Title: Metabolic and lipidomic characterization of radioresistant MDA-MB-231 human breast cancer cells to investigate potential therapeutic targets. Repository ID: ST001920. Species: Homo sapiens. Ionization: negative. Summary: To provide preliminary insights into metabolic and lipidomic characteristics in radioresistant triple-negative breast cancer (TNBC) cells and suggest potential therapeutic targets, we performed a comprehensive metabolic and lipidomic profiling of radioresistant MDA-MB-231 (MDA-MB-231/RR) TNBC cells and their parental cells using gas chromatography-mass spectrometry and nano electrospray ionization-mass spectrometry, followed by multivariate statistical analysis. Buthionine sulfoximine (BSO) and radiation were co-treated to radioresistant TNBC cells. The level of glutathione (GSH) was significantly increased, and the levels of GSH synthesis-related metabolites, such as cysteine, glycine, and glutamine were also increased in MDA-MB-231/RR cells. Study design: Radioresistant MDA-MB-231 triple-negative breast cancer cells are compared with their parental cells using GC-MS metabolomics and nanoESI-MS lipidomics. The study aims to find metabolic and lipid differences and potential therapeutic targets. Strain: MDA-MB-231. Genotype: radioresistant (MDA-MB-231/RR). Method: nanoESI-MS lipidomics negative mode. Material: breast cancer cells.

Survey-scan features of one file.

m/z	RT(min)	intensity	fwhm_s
1014.7	1.13	2.8e3	6
593.2	1.14	3.8e3	7
597.8	1.14	3.6e3	16
792.4	1.14	3.1e3	6
609.7	1.14	5.6e3	9
835.6	1.14	5.2e3	7
1067.4	1.14	4.4e3	5
810.1	1.14	4.3e3	11
558.2	1.14	4.1e3	4
629.6	1.14	2.8e3	2
568.3	1.14	5.7e3	2
583.6	1.14	5.7e3	3
633.1	1.14	4.7e3	6
580.2	1.14	4.4e3	7
861.6	1.14	4.3e3	6
618.0	1.14	4.0e3	9
630.8	1.14	4.0e3	4
540.2	1.14	3.9e3	3
588.8	1.14	3.8e3	1
774.8	1.14	3.2e3	1
642.1	1.14	3.0e3	9
608.1	1.14	7.0e3	10
886.6	1.14	6.6e3	5
607.7	1.14	5.6e3	4
615.6	1.14	4.8e3	1
833.8	1.14	4.4e3	24
810.1	1.14	4.1e3	14
744.6	1.14	3.0e3	5
805.5	1.15	5.1e3	3
633.3	1.15	3.4e3	3
1069.2	1.15	3.2e3	5
742.6	1.15	2.9e3	6
536.1	1.15	6.8e3	11
615.3	1.15	4.0e3	2
749.7	1.15	3.8e3	7
775.6	1.15	4.8e3	5
594.9	1.15	4.3e3	5
834.1	1.15	4.0e3	10
589.1	1.15	3.8e3	6
533.4	1.15	3.0e3	11
835.5	1.15	4.8e3	5
567.5	1.15	3.8e3	2
600.1	1.15	3.7e3	6
816.6	1.15	2.9e3	2
1069.5	1.15	2.7e3	1
744.6	1.16	3.5e3	6
818.8	1.16	3.4e3	2
557.7	1.16	3.0e3	4
818.4	1.16	6.0e3	6
611.3	1.16	5.8e3	4
758.3	1.16	5.6e3	7
592.2	1.16	5.1e3	3
606.4	1.16	4.8e3	6
764.6	1.16	3.4e3	6
1039.5	1.16	3.3e3	5
838.5	1.16	3.2e3	7
844.4	1.16	3.1e3	3
638.0	1.16	2.9e3	8
613.1	1.16	5.4e3	10
539.1	1.16	5.2e3	4
631.1	1.16	4.6e3	4
777.5	1.16	4.0e3	2
635.0	1.16	3.5e3	10
718.6	1.16	6.3e3	4
509.1	1.16	5.3e3	4
534.3	1.16	5.1e3	8
833.7	1.16	3.8e3	3
812.5	1.16	3.4e3	3
556.3	1.16	3.3e3	3
816.4	1.16	3.3e3	3
610.3	1.16	6.4e3	3
607.0	1.16	6.4e3	3
558.6	1.16	5.3e3	5
588.1	1.16	5.3e3	4
560.1	1.16	5.2e3	8
1067.4	1.16	4.8e3	2
567.8	1.16	3.9e3	2
626.3	1.16	3.6e3	12
618.2	1.16	3.2e3	1
641.0	1.16	3.1e3	4
565.8	1.17	5.2e3	1
550.2	1.17	4.7e3	7
883.7	1.17	4.1e3	3
722.6	1.17	3.9e3	7
776.6	1.17	3.8e3	5
642.3	1.17	3.1e3	5
745.6	1.17	3.1e3	4
1090.1	1.17	2.8e3	3
748.3	1.17	4.4e3	2
598.1	1.17	3.6e3	4
1036.7	1.17	2.7e3	3
761.3	1.17	5.8e3	3
722.6	1.17	4.3e3	3
581.1	1.17	4.1e3	8
615.1	1.17	3.9e3	5
1064.4	1.17	3.1e3	5
591.5	1.17	2.9e3	4
616.3	1.17	6.2e3	3
613.0	1.17	5.3e3	16
615.0	1.17	3.8e3	8
590.0	1.17	3.4e3	2
804.5	1.17	3.3e3	7
832.4	1.17	3.2e3	2
1060.7	1.17	3.0e3	5
811.2	1.17	3.0e3	5
613.1	1.17	4.8e3	8
632.3	1.17	4.6e3	9
888.7	1.17	4.4e3	4
1068.5	1.17	3.6e3	5
746.6	1.17	3.4e3	5
832.9	1.17	3.1e3	4
747.0	1.17	2.7e3	2
578.1	1.18	5.6e3	7
632.8	1.18	4.1e3	5
510.3	1.18	2.7e3	9
1015.6	1.18	2.7e3	1
592.1	1.18	5.6e3	3
556.9	1.18	5.5e3	16
579.1	1.18	3.6e3	9
745.6	1.18	3.1e3	5
781.9	1.18	2.7e3	5
559.9	1.18	4.3e3	16
1066.6	1.18	4.3e3	6
1038.7	1.18	3.2e3	4
1043.6	1.18	2.9e3	3
1036.9	1.18	2.9e3	17
619.1	1.18	2.8e3	3
636.2	1.18	2.7e3	7
578.3	1.18	5.6e3	3
538.8	1.18	4.3e3	1
774.5	1.18	4.0e3	8
511.1	1.18	3.9e3	6
762.7	1.18	3.0e3	4
598.7	1.18	2.8e3	3
1088.8	1.18	2.8e3	6
789.1	1.19	7.0e3	3
784.9	1.19	4.8e3	1
640.0	1.19	3.3e3	6
773.6	1.19	3.1e3	7
837.5	1.19	3.0e3	10
622.1	1.19	2.9e3	2
509.1	1.19	5.1e3	10
809.3	1.19	4.7e3	4
582.4	1.19	6.9e3	13
540.3	1.19	3.8e3	4
510.7	1.19	3.7e3	6
862.7	1.19	2.7e3	5
759.1	1.19	4.0e3	5
597.3	1.19	3.8e3	9
888.0	1.19	3.7e3	1
776.5	1.19	3.5e3	4
601.0	1.19	2.7e3	7
831.9	1.19	4.5e3	17
1040.6	1.19	3.5e3	8
1038.7	1.19	3.2e3	13
1087.5	1.19	3.0e3	5
539.0	1.20	5.8e3	10
590.1	1.20	5.0e3	8
805.5	1.20	4.1e3	3
832.8	1.20	3.8e3	1
1067.8	1.20	3.2e3	3
767.5	1.20	2.8e3	4
612.3	1.20	7.0e3	21
748.6	1.20	6.2e3	14
595.1	1.20	6.1e3	11
784.1	1.20	4.9e3	16
560.3	1.20	4.9e3	11
632.2	1.20	4.3e3	16
819.5	1.20	4.0e3	10
566.8	1.20	3.9e3	4
790.8	1.20	3.5e3	3
835.8	1.20	3.3e3	3
590.5	1.20	3.1e3	1
835.0	1.20	2.7e3	1
614.0	1.20	4.7e3	6
831.8	1.20	3.5e3	17
791.5	1.20	3.3e3	6
834.2	1.20	3.0e3	2
569.2	1.20	2.8e3	8
810.7	1.20	2.8e3	1
561.7	1.20	6.8e3	8
761.6	1.20	5.9e3	9
744.7	1.20	2.8e3	1
759.6	1.20	6.6e3	2
612.3	1.20	5.9e3	10
580.3	1.20	4.8e3	7
761.4	1.20	4.7e3	1
888.7	1.20	3.3e3	5
1070.2	1.20	3.2e3	11
1040.5	1.20	3.1e3	5
807.0	1.21	6.3e3	5
538.7	1.21	4.6e3	3
600.1	1.21	4.6e3	4
863.9	1.21	4.6e3	1
576.1	1.21	3.7e3	12
630.4	1.21	3.5e3	6
634.9	1.21	3.5e3	6
750.7	1.21	3.4e3	7
567.9	1.21	3.2e3	1
1087.2	1.21	3.0e3	9
